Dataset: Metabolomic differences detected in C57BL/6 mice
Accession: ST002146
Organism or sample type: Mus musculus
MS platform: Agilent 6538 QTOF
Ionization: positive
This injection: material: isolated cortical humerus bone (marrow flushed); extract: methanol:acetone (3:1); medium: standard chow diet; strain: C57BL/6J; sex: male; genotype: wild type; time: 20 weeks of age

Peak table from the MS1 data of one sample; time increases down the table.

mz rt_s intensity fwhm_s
744.573 64 4.1e3 12
588.208 66 1.2e4 10
743.425 66 8.0e3 11
867.369 66 7.7e3 14
495.146 66 4.3e3 7
340.227 67 6.0e3 7
133.084 67 4.0e3 30
399.207 67 3.7e3 12
412.251 68 6.0e3 7
606.217 68 6.0e3 12
882.567 68 5.9e3 7
138.126 70 7.2e3 10
176.150 71 5.4e3 30
787.450 71 4.1e3 15
403.234 71 3.8e3 10
384.251 71 3.7e3 10
774.582 71 3.5e3 23
304.207 71 2.3e3 10
788.602 71 2.0e3 7
243.117 73 1.2e4 11
236.028 73 3.6e3 10
547.393 73 2.7e3 7
456.279 74 4.3e3 10
595.374 75 8.9e3 12
584.461 75 7.1e3 19
391.201 75 5.1e3 26
499.147 75 4.1e3 11
354.237 75 4.1e3 7
609.313 75 3.5e3 11
599.480 75 2.6e3 11
584.469 77 7.5e3 10
469.176 77 5.7e3 25
499.155 77 4.9e3 11
608.446 77 4.5e3 10
500.298 77 3.5e3 12
411.227 77 3.4e3 18
601.210 77 2.7e3 14
419.235 77 2.6e3 12
114.088 78 8.7e3 37
310.218 78 7.1e3 8
598.484 78 6.5e3 12
328.223 78 5.1e3 14
926.594 78 4.0e3 16
431.197 78 2.2e3 12
235.115 79 1.3e4 12
311.198 79 8.8e3 19
409.213 79 7.4e3 19
485.168 79 6.8e3 12
433.215 79 6.4e3 15
315.137 79 5.6e3 22
656.525 79 4.7e3 12
158.149 79 3.9e3 42
218.134 79 3.7e3 11
548.313 79 3.5e3 10
615.224 79 3.4e3 10
629.496 79 3.4e3 10
546.303 79 3.4e3 12
655.376 79 3.4e3 8
110.056 79 3.2e3 14
492.310 79 3.1e3 7
435.229 79 3.0e3 10
324.197 79 2.8e3 7
251.110 79 2.4e3 5
620.567 81 1.3e4 10
113.031 81 1.1e4 11
231.080 81 9.5e3 12
327.071 81 8.4e3 11
621.538 81 7.5e3 5
528.262 81 4.9e3 12
700.547 81 3.7e3 16
718.500 81 3.6e3 7
643.509 81 2.9e3 8
602.464 81 2.6e3 10
326.210 82 1.3e4 14
121.037 82 1.2e4 16
139.047 82 1.0e4 11
220.013 82 9.9e3 31
852.591 82 9.1e3 12
651.251 82 5.5e3 14
152.115 82 3.3e3 12
970.617 82 3.1e3 7
313.122 82 3.0e3 45
271.112 83 7.5e3 19
796.651 83 5.2e3 22
206.035 83 5.1e3 15
210.104 83 4.9e3 10
117.109 83 4.8e3 30
699.397 83 4.6e3 5
436.086 83 4.1e3 20
253.158 83 3.8e3 15
536.334 83 3.0e3 12
127.048 83 3.0e3 14
349.059 83 3.0e3 19
238.138 83 2.9e3 12
673.520 83 2.8e3 7
721.523 85 1.2e4 11
667.459 85 1.2e4 11
136.045 85 6.5e3 10
620.264 85 4.4e3 14
474.101 85 3.8e3 12
680.469 85 3.3e3 11
399.214 85 3.2e3 15
587.180 85 3.1e3 14
303.135 86 1.2e4 23
531.120 86 1.1e4 14
416.101 86 9.2e3 11
241.996 86 6.1e3 23
748.536 86 5.7e3 41
297.086 86 5.7e3 14
719.348 86 5.3e3 15
328.230 86 4.7e3 11
372.252 86 4.3e3 18
407.196 86 3.5e3 22
705.573 86 3.2e3 11
616.459 88 7.7e3 12
458.071 88 5.0e3 16
162.012 88 4.1e3 14
659.272 88 2.3e3 15
251.060 88 2.2e3 8
416.094 89 8.6e3 10
765.549 89 7.7e3 19
553.103 89 6.2e3 11
488.144 89 5.8e3 20
569.101 89 5.6e3 15
571.227 89 5.3e3 20
259.108 89 4.7e3 16
706.108 89 4.4e3 16
896.618 89 2.9e3 18
321.229 89 2.8e3 11
148.979 89 2.6e3 14
517.107 89 2.3e3 12
442.069 89 2.2e3 12
619.268 90 1.2e4 16
635.260 90 9.5e3 19
765.539 90 7.7e3 10
178.986 90 5.9e3 22
393.019 90 3.6e3 19
675.326 90 3.5e3 12
494.063 90 3.5e3 14
623.169 90 3.4e3 11
741.464 90 3.1e3 10
498.021 90 3.0e3 8
744.573 90 2.0e3 8
555.232 92 1.2e4 15
472.149 92 1.1e4 16
591.080 92 1.0e4 14
195.117 92 1.0e4 26
320.133 92 9.3e3 27
476.057 92 7.8e3 12
854.572 92 7.5e3 44
144.099 92 5.1e3 12
743.425 92 5.0e3 14
857.130 92 4.8e3 14
720.123 92 4.2e3 11
240.176 92 3.4e3 14
343.042 92 2.9e3 12
893.125 92 2.8e3 7
365.166 92 2.3e3 26
763.376 93 6.5e3 10
273.040 93 6.5e3 11
724.497 93 3.6e3 15
167.026 93 3.1e3 18
566.218 93 2.7e3 8
498.014 93 2.7e3 10
849.406 93 2.7e3 5
508.045 93 2.6e3 19
226.100 94 8.0e3 30
258.096 94 7.1e3 19
120.101 94 5.6e3 15
541.218 94 3.4e3 14
414.266 96 1.0e4 20
532.323 96 8.5e3 22
230.034 96 7.8e3 40
281.057 96 5.4e3 37
259.075 96 5.2e3 33
157.140 96 4.1e3 31
620.082 96 3.5e3 16
491.207 96 2.9e3 19
231.117 96 2.7e3 34
342.205 97 6.1e3 7
820.592 97 5.2e3 23
401.051 97 3.8e3 26
101.058 97 3.7e3 16
254.000 97 3.1e3 22
242.136 97 2.7e3 8
286.023 97 2.2e3 11
284.179 98 6.2e3 16
136.110 98 6.1e3 26
341.113 98 5.6e3 34
792.553 98 4.8e3 14
425.009 98 3.4e3 23
505.054 98 3.2e3 14
348.163 98 2.8e3 19
372.044 98 2.3e3 14
195.992 98 1.9e3 5
775.434 100 1.1e4 8
767.523 100 9.9e3 19
792.562 100 4.6e3 11
354.034 100 4.6e3 16
785.490 100 3.7e3 15
357.025 100 3.5e3 19
146.115 100 3.5e3 27
787.460 100 3.4e3 12
947.544 100 3.4e3 20
291.050 100 3.0e3 5
105.001 100 2.2e3 8
735.481 100 2.1e3 12
499.046 100 2.1e3 12
309.985 100 1.9e3 12
576.033 100 1.8e3 10
469.056 101 8.1e3 27
787.450 101 4.3e3 18
448.247 101 2.6e3 23
504.297 103 5.0e3 20
926.626 103 4.2e3 37
338.120 103 4.2e3 11
287.053 103 3.8e3 8
807.406 103 3.4e3 10
893.432 104 4.6e3 11
614.069 104 4.6e3 15
898.596 104 4.3e3 31
765.520 104 2.4e3 7
721.570 104 2.1e3 12
611.280 104 2.1e3 10
219.106 105 1.2e4 26
704.511 105 9.1e3 22
348.020 105 4.5e3 16
370.007 105 3.4e3 18
601.312 105 2.5e3 10
315.026 105 2.4e3 7
458.287 107 5.5e3 25
348.027 107 3.8e3 20
295.075 107 3.2e3 30
196.128 107 2.3e3 18
887.592 107 2.0e3 15
290.161 107 1.7e3 8
245.133 108 1.3e4 59
643.068 108 1.8e3 12
430.259 109 9.3e3 29
463.049 109 9.2e3 20
548.321 109 3.8e3 14
829.513 109 3.3e3 15
402.264 109 2.6e3 12
528.047 109 2.6e3 15
505.297 109 2.4e3 14
365.160 109 2.4e3 19
150.123 109 1.9e3 26
453.786 111 8.8e3 22
905.513 111 6.5e3 23
937.462 111 3.3e3 16
443.005 111 2.5e3 31
317.116 111 2.2e3 29
389.243 111 1.8e3 16
853.596 111 1.6e3 8
810.551 112 1.3e4 33
510.250 112 5.1e3 22
332.972 112 3.3e3 22
865.616 112 2.5e3 18
831.487 112 2.3e3 14
522.038 112 2.2e3 18
907.516 112 1.5e3 8
838.583 113 1.2e4 11
273.092 113 3.9e3 23
177.107 113 3.6e3 11
637.067 113 3.2e3 15
229.149 113 2.7e3 12
795.532 113 2.6e3 12
402.229 113 2.5e3 12
184.089 113 2.4e3 16
651.349 113 1.6e3 11
817.089 113 1.6e3 10
412.237 115 1.3e4 11
150.993 115 7.2e3 61
824.682 115 7.1e3 14
377.024 115 6.8e3 15
479.081 115 6.0e3 14
383.031 115 5.9e3 20
545.028 115 5.3e3 11
551.036 115 5.3e3 10
307.059 115 4.6e3 18
485.030 115 4.3e3 22
637.058 115 3.1e3 18
503.056 115 2.5e3 11
689.362 115 2.5e3 23
431.262 115 2.2e3 25
421.196 115 2.0e3 12
705.573 115 1.9e3 5
329.043 116 1.2e4 35
392.999 116 9.8e3 23
162.109 116 8.7e3 11
133.084 116 7.2e3 16
178.991 116 5.5e3 48
309.012 116 5.1e3 26
477.188 116 4.6e3 12
657.283 116 4.0e3 34
843.561 116 4.0e3 38
483.025 116 3.7e3 19
836.585 116 3.3e3 19
573.016 116 3.1e3 12
105.001 116 3.0e3 16
380.992 116 3.0e3 15
719.040 116 2.9e3 16
212.972 116 2.7e3 29
567.013 116 2.7e3 15
396.966 116 2.6e3 19
277.100 116 2.4e3 8
891.066 116 2.3e3 7
834.664 116 2.2e3 8
807.396 116 2.1e3 8
741.019 116 2.1e3 8
351.024 116 2.0e3 11
595.374 116 2.0e3 12
821.589 116 2.0e3 11
464.053 116 1.8e3 14
489.036 116 1.8e3 11
491.207 116 1.7e3 8
511.020 116 1.4e3 11
275.141 118 7.3e3 22
240.149 118 6.3e3 18
353.112 118 4.1e3 35
142.979 118 3.8e3 22
864.615 118 3.4e3 15
502.315 118 3.1e3 15
233.093 118 3.0e3 26
318.908 118 2.9e3 16
505.008 118 2.7e3 22
168.097 118 2.6e3 12
315.020 118 2.5e3 14
462.002 118 2.5e3 10
242.093 118 2.4e3 10
266.062 118 2.2e3 27
787.470 118 2.1e3 14
809.552 118 2.0e3 7
554.036 118 2.0e3 5
240.963 118 1.9e3 7
264.075 119 6.9e3 53
221.097 119 6.8e3 31
480.247 119 4.1e3 11
391.222 119 3.8e3 8
715.436 119 3.0e3 14
483.981 119 2.9e3 11
476.800 119 2.4e3 14
374.012 119 2.4e3 18
465.260 119 2.3e3 8
970.653 119 2.2e3 20
630.003 119 2.2e3 10
636.014 119 2.2e3 10
645.336 119 2.2e3 23
254.960 119 2.1e3 7
485.781 120 9.0e3 11
507.277 120 6.8e3 11
112.072 120 6.6e3 25
820.583 120 3.4e3 15
873.543 120 3.4e3 11
446.283 120 2.9e3 10
291.139 120 2.7e3 20
467.799 120 2.3e3 31
742.022 120 2.2e3 12
651.988 120 2.0e3 11
246.136 120 1.8e3 16
249.042 120 1.6e3 8
956.639 122 9.3e3 18
414.981 122 9.0e3 25
330.995 122 6.3e3 25
455.989 122 4.4e3 15
482.803 122 2.8e3 25
431.775 122 2.2e3 10
597.302 123 1.1e4 20
154.038 123 1.0e4 16
441.257 123 8.9e3 8
928.607 123 7.5e3 20
489.813 123 5.9e3 14
200.123 123 5.5e3 30
151.117 123 2.8e3 34
652.983 123 2.8e3 11
909.638 123 2.0e3 7
853.581 123 2.0e3 10
475.799 124 1.3e4 16
913.501 124 8.8e3 5
281.979 124 8.5e3 18
319.169 124 8.2e3 11
415.973 124 8.0e3 22
414.974 124 7.9e3 11
930.489 124 4.6e3 11
848.976 124 3.0e3 10
344.254 124 2.9e3 14
287.142 124 2.7e3 27
589.990 124 2.7e3 11
460.979 124 2.4e3 8
764.000 124 1.9e3 7
884.943 124 1.5e3 12
477.971 126 6.5e3 23
287.985 126 5.8e3 14
206.170 126 5.2e3 8
410.248 126 4.9e3 11
219.982 126 4.9e3 11
499.956 126 3.8e3 22
562.954 126 3.4e3 15
335.159 126 3.4e3 22
151.121 126 3.0e3 25
